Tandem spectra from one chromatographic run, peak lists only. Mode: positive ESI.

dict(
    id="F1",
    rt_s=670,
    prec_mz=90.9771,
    ms2=[(55.038, 82), (63.082, 89), (73.085, 100)]
)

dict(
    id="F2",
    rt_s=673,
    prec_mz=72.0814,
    ms2=[(53.039, 1), (54.035, 1), (55.019, 5), (55.055, 27), (56.050, 2), (57.058, 11), (70.066, 1), (72.081, 100)]
)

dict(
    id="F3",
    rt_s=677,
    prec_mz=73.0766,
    ms2=[(56.050, 80), (73.077, 100)]
)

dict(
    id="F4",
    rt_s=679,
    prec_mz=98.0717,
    ms2=[(54.035, 4), (55.055, 1), (56.050, 7), (57.045, 13), (57.053, 3), (70.066, 3), (71.061, 5), (71.069, 2), (81.045, 17), (81.053, 2), (81.070, 1), (83.056, 1), (98.072, 100)]
)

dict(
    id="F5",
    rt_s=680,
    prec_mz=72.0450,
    ms2=[(53.039, 4), (55.019, 17), (55.055, 100), (56.050, 7), (57.058, 36), (70.066, 5), (72.045, 29)]
)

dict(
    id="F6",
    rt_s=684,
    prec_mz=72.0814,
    ms2=[(53.039, 1), (54.035, 1), (55.019, 6), (55.055, 27), (56.050, 2), (57.058, 11), (70.066, 1), (72.081, 100)]
)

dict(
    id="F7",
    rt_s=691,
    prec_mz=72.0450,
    ms2=[(53.039, 3), (55.019, 19), (55.055, 100), (56.050, 7), (57.058, 39), (70.066, 4), (72.045, 31)]
)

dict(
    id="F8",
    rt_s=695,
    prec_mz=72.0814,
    ms2=[(53.039, 1), (55.019, 6), (55.055, 30), (56.050, 2), (57.058, 12), (70.066, 1), (72.081, 100)]
)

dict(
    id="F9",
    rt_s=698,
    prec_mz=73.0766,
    ms2=[(56.050, 84), (73.077, 100)]
)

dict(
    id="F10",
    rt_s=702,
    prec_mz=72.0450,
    ms2=[(53.039, 3), (54.035, 2), (55.019, 22), (55.055, 100), (56.050, 7), (57.058, 41), (70.066, 4), (72.045, 33)]
)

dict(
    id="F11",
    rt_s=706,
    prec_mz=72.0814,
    ms2=[(53.039, 1), (54.035, 1), (55.019, 7), (55.055, 29), (56.050, 2), (57.058, 12), (70.066, 1), (72.081, 100)]
)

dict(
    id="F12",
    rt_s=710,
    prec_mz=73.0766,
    ms2=[(56.050, 83), (58.061, 3), (69.628, 5), (73.076, 100)]
)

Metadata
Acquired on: Q Exactive Plus
Study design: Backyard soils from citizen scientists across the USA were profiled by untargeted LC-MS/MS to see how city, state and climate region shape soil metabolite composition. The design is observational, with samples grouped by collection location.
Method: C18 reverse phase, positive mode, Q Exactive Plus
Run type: pooled QC
Dataset: Universtiy of Oklahoma USA soils 2019
